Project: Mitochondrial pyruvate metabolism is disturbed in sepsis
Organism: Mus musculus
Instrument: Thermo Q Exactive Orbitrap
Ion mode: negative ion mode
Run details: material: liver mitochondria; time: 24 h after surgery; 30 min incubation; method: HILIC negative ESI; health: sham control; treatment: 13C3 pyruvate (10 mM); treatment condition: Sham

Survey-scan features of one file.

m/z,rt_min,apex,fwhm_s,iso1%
172.022,8.37,5.0e5,52,-
240.870,8.40,8.5e5,60,-
292.129,8.40,5.8e5,16,-
237.870,8.41,5.1e5,55,-
317.975,8.42,7.6e6,118,8
201.025,8.42,3.3e6,92,-
251.103,8.42,1.1e6,16,-
130.087,8.42,6.4e5,107,-
256.118,8.42,4.9e5,39,-
100.040,8.42,4.8e5,186,-
213.926,8.43,8.4e5,25,-
283.027,8.45,6.6e5,79,-
240.121,8.45,5.8e5,73,-
238.869,8.45,5.7e5,59,-
115.921,8.47,1.1e7,8,-
211.929,8.47,2.6e6,105,-
171.027,8.47,7.1e5,63,-
398.980,8.48,1.1e6,115,-
293.931,8.48,6.7e5,68,-
234.871,8.48,4.6e5,57,-
96.969,8.49,1.4e7,11,-
245.042,8.49,6.5e6,11,6
142.020,8.49,1.6e6,93,-
335.076,8.50,6.3e5,86,-
223.019,8.51,2.7e6,82,-
236.976,8.51,2.0e6,153,-
399.978,8.51,1.2e6,99,-
155.002,8.52,1.3e7,114,2
185.043,8.52,3.3e6,51,-
116.972,8.52,7.4e5,49,-
175.962,8.52,7.2e5,128,-
94.981,8.53,3.0e6,78,-
341.106,8.53,1.8e6,117,-
118.927,8.53,1.2e6,64,-
270.941,8.53,8.6e5,30,-
221.955,8.53,6.9e5,124,-
156.001,8.53,6.6e5,108,-
316.977,8.54,5.1e6,141,-
318.972,8.54,1.9e6,121,-
169.012,8.54,1.6e6,40,-
290.952,8.55,8.9e5,120,-
217.002,8.56,7.9e6,120,-
208.950,8.56,5.4e6,149,-
117.929,8.56,4.6e6,91,-
238.968,8.56,2.5e6,150,-
114.934,8.56,2.1e6,80,-
218.980,8.56,1.2e6,32,-
219.978,8.56,1.0e6,65,-
172.134,8.56,8.1e5,33,-
172.958,8.57,1.4e6,68,-
237.949,8.57,8.7e5,30,-
237.971,8.57,7.2e5,157,-
89.926,8.57,5.8e5,33,-
402.132,8.57,5.7e5,112,-
121.029,8.58,3.5e6,215,-
153.056,8.58,1.5e6,124,-
147.020,8.58,1.0e6,474,-
143.991,8.59,8.5e5,50,-
157.012,8.59,8.4e5,32,-
240.967,8.60,6.1e5,157,-
231.098,8.62,2.3e6,14,10
191.947,8.63,8.9e5,23,-
99.009,8.64,1.8e6,198,-
265.118,8.64,1.3e6,8,15
220.976,8.64,4.8e5,31,-
182.076,8.65,2.9e6,10,-
164.066,8.65,6.3e5,10,-
158.939,8.65,5.5e5,81,-
115.921,8.66,1.3e7,12,3
190.949,8.66,9.5e5,23,-
308.097,8.66,6.0e5,6,-
262.969,8.66,5.7e5,32,-
78.959,8.67,7.0e6,8,-
174.113,8.68,1.6e6,176,-
560.140,8.68,8.1e5,6,-
279.565,8.68,6.9e5,5,-
396.113,8.71,5.2e5,6,-
78.959,8.72,1.4e7,3,-
295.910,8.72,2.6e6,13,-
260.974,8.72,1.3e6,13,-
355.930,8.73,1.1e6,14,-
220.082,8.73,6.5e5,5,-
377.912,8.73,5.4e5,17,-
376.134,8.73,1.1e6,5,-
296.907,8.73,6.3e5,10,-
238.980,8.73,5.6e5,12,-
222.998,8.74,1.3e6,10,-
161.913,8.74,1.2e6,19,-
168.920,8.74,8.1e5,8,-
201.016,8.74,7.2e5,9,-
296.161,8.74,5.8e5,12,-
421.064,8.74,5.4e5,5,-
115.921,8.75,1.2e7,4,-
178.972,8.75,1.1e7,11,3
216.928,8.75,6.8e6,6,-
214.905,8.75,3.3e6,9,-
294.912,8.75,1.8e6,10,-
196.894,8.75,1.7e6,5,-
273.928,8.75,1.4e6,11,-
134.894,8.75,1.3e6,12,-
254.958,8.75,1.2e6,10,-
98.974,8.75,9.1e5,9,-
333.865,8.75,7.9e5,7,-
159.965,8.75,5.2e5,7,-
251.863,8.75,4.7e5,6,-
213.908,8.76,1.2e7,11,2
194.946,8.76,1.2e7,6,-
212.910,8.76,8.4e6,9,-
176.936,8.76,5.9e6,6,-
174.947,8.76,3.9e6,7,-
186.884,8.76,2.8e6,10,-
311.883,8.76,2.7e6,7,-
280.167,8.76,2.2e6,12,16
185.886,8.76,1.5e6,9,-
314.903,8.76,1.4e6,5,-
198.917,8.76,1.3e6,6,-
310.886,8.76,1.3e6,6,-
439.084,8.76,1.2e6,7,19
206.967,8.76,1.0e6,10,-
292.922,8.76,1.0e6,5,-
187.882,8.76,6.4e5,8,-
250.865,8.76,6.3e5,6,-
412.880,8.76,6.1e5,5,-
349.838,8.76,5.8e5,5,-
298.930,8.76,5.5e5,7,-
207.050,8.77,1.8e6,5,-
191.019,8.77,1.2e6,9,-
209.066,8.77,8.4e5,5,-
181.947,8.77,7.1e5,10,-
96.971,8.79,6.2e5,7,-
184.985,8.79,4.7e5,7,-
75.009,8.80,7.3e6,42,-
156.991,8.80,9.9e5,147,-
140.917,8.80,4.8e5,21,-
101.024,8.81,6.9e6,88,-
90.019,8.81,5.6e6,59,-
175.063,8.81,1.3e6,4,-
173.056,8.81,5.1e5,5,-
152.996,8.82,4.1e6,5,-
149.045,8.82,4.7e5,107,-
164.957,8.82,4.6e5,15,-
146.046,8.83,1.7e6,102,-
148.052,8.83,6.5e5,6,-
356.182,8.83,5.8e5,8,-
368.151,8.83,5.5e5,81,-
318.226,8.84,4.2e6,61,17
124.991,8.84,2.0e6,5,-
304.211,8.85,1.1e6,6,16
294.182,8.85,9.0e5,6,-
332.138,8.85,5.7e5,6,-
132.946,8.86,1.7e6,7,-
188.866,8.86,6.3e5,15,-
134.943,8.86,5.9e5,6,-
310.105,8.86,5.1e5,9,-
92.034,8.87,1.2e7,2,-
211.929,8.87,3.4e6,7,4
210.931,8.87,2.2e6,6,-
187.884,8.87,9.5e5,5,-
189.881,8.87,5.9e5,5,-
270.139,8.87,5.7e5,5,-
321.229,8.88,7.6e5,8,19
232.087,8.88,5.5e5,5,-
103.040,8.89,1.3e7,5,-
115.921,8.89,8.9e6,4,-
89.024,8.89,5.5e6,70,-
134.895,8.89,1.5e6,6,-
298.141,8.89,1.0e6,8,-
212.926,8.89,5.9e5,6,-
229.082,8.90,1.4e6,13,10
189.863,8.90,1.4e6,18,-
194.095,8.90,1.2e6,7,-
154.928,8.90,1.1e6,8,-
213.926,8.90,1.1e6,7,-
116.972,8.90,1.1e6,7,-
293.931,8.90,6.1e5,6,-
72.993,8.91,1.8e6,65,-
377.083,8.91,9.2e5,8,-
210.090,8.91,8.2e5,9,-
130.957,8.91,7.6e5,6,-
184.928,8.92,5.3e5,14,-
122.907,8.94,6.8e5,25,-
228.143,8.95,7.2e5,31,-
130.014,8.96,5.5e5,16,-
187.072,8.97,1.3e6,13,-
243.097,8.97,1.3e6,20,-
227.139,8.98,5.9e6,31,-
211.993,8.98,3.8e6,12,-
207.975,8.98,3.6e6,13,-
208.972,8.98,3.1e6,13,-
190.011,8.98,3.0e6,12,-
209.970,8.98,1.4e6,13,-
240.995,8.98,7.7e5,10,-
149.993,8.98,7.2e5,16,-
139.007,8.98,7.0e5,12,-
241.993,8.98,6.9e5,9,-
245.930,8.98,6.5e5,10,-
180.951,8.98,4.8e5,14,-
434.149,8.98,7.1e5,13,-
250.023,8.98,5.9e5,15,-
384.268,8.98,4.9e5,10,-
